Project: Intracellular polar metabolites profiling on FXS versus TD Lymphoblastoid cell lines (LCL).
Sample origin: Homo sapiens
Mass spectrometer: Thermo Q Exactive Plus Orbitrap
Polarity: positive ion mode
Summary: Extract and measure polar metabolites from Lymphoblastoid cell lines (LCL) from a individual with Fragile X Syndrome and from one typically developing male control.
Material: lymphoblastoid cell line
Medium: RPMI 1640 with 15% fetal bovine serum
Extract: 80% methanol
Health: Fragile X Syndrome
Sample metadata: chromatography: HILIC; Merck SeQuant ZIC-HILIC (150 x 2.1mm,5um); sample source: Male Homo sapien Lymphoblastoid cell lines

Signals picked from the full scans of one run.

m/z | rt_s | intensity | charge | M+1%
104.111 | 4 | 4.1e5 | - | -
120.102 | 13 | 1.5e6 | - | -
83.061 | 13 | 7.5e5 | - | -
72.081 | 13 | 6.5e5 | - | -
86.097 | 15 | 1.8e7 | - | -
104.111 | 17 | 3.9e5 | - | -
120.102 | 19 | 1.6e6 | - | -
88.113 | 19 | 4.5e5 | - | -
104.104 | 19 | 3.8e5 | - | -
86.097 | 20 | 2.1e7 | 1 | 5
83.061 | 20 | 7.5e5 | - | -
104.104 | 20 | 4.0e5 | - | -
74.097 | 22 | 4.1e6 | - | -
100.112 | 22 | 6.5e5 | - | -
119.061 | 26 | 5.7e5 | - | -
144.982 | 35 | 7.5e6 | - | -
146.980 | 35 | 3.4e6 | - | -
74.097 | 39 | 5.1e6 | - | -
90.092 | 39 | 1.8e6 | - | -
104.107 | 41 | 5.7e7 | 1 | 6
120.102 | 41 | 2.0e6 | - | -
155.154 | 41 | 1.5e6 | - | -
100.112 | 41 | 7.1e5 | - | -
73.077 | 41 | 5.8e5 | - | -
83.061 | 42 | 8.3e5 | - | -
100.112 | 49 | 6.3e5 | - | -
120.102 | 51 | 1.8e6 | - | -
90.092 | 52 | 1.5e6 | - | -
95.061 | 52 | 4.0e5 | - | -
105.111 | 54 | 2.9e6 | - | -
157.170 | 54 | 7.7e5 | 1 | 11
119.061 | 54 | 6.3e5 | - | -
86.097 | 55 | 1.6e7 | - | -
131.118 | 57 | 6.2e5 | - | -
83.061 | 59 | 6.9e5 | - | -
104.107 | 65 | 7.1e7 | - | -
102.092 | 65 | 8.3e6 | - | -
120.102 | 65 | 2.8e6 | 1 | 6
100.112 | 65 | 8.1e5 | - | -
139.123 | 65 | 7.5e5 | - | -
194.085 | 65 | 6.8e5 | 1 | 11
119.061 | 65 | 6.1e5 | - | -
88.113 | 65 | 5.7e5 | - | -
94.066 | 65 | 4.9e5 | - | -
95.061 | 65 | 4.8e5 | - | -
342.336 | 65 | 3.8e5 | 1 | 24
83.061 | 71 | 6.4e5 | - | -
104.107 | 73 | 4.4e7 | - | -
86.097 | 74 | 1.6e7 | - | -
130.159 | 74 | 6.1e6 | - | -
120.102 | 74 | 2.2e6 | - | -
90.092 | 74 | 2.1e6 | - | -
119.061 | 74 | 5.5e5 | - | -
101.108 | 74 | 4.7e5 | - | -
342.336 | 74 | 3.5e5 | - | -
156.042 | 74 | 3.5e5 | - | -
100.112 | 75 | 6.9e5 | - | -
73.077 | 77 | 4.2e5 | - | -
74.072 | 77 | 3.9e5 | - | -
105.111 | 78 | 3.4e6 | - | -
74.097 | 83 | 3.9e6 | - | -
119.061 | 84 | 6.1e5 | - | -
131.118 | 86 | 6.5e5 | - | -
237.196 | 86 | 5.8e5 | - | -
86.097 | 87 | 1.5e7 | - | -
102.092 | 87 | 5.6e6 | - | -
124.039 | 88 | 1.9e6 | - | -
104.107 | 91 | 5.1e7 | - | -
86.097 | 91 | 1.6e7 | - | -
100.112 | 91 | 7.0e5 | - | -
90.092 | 93 | 1.7e6 | - | -
73.077 | 93 | 5.1e5 | - | -
72.081 | 93 | 5.0e5 | - | -
146.980 | 94 | 3.9e6 | - | -
118.123 | 97 | 3.3e6 | - | -
120.102 | 97 | 2.2e6 | - | -
88.076 | 97 | 1.8e6 | - | -
83.061 | 97 | 8.0e5 | - | -
131.118 | 97 | 5.9e5 | - | -
104.104 | 97 | 3.8e5 | - | -
95.061 | 99 | 4.4e5 | - | -
97.076 | 102 | 5.1e5 | - | -
90.092 | 104 | 1.5e6 | - | -
104.107 | 107 | 3.9e7 | 1 | 6
100.112 | 109 | 6.6e5 | - | -
119.061 | 109 | 5.8e5 | - | -
577.519 | 110 | 5.4e5 | 1 | 39
627.534 | 112 | 9.4e5 | 1 | 46
904.590 | 112 | 7.8e5 | 1 | 56
790.560 | 112 | 6.3e5 | 1 | 44
838.558 | 112 | 3.8e5 | 1 | 43
663.453 | 113 | 1.6e6 | 1 | 51
680.480 | 113 | 1.3e6 | 1 | 43
538.519 | 113 | 1.2e6 | 1 | 39
748.527 | 113 | 6.6e5 | 1 | 53
520.508 | 113 | 5.6e5 | 1 | 44
708.511 | 113 | 5.5e5 | 1 | 57
768.553 | 115 | 1.0e6 | 1 | 49
750.542 | 115 | 7.8e5 | 1 | 49
724.527 | 115 | 7.4e5 | 1 | 45
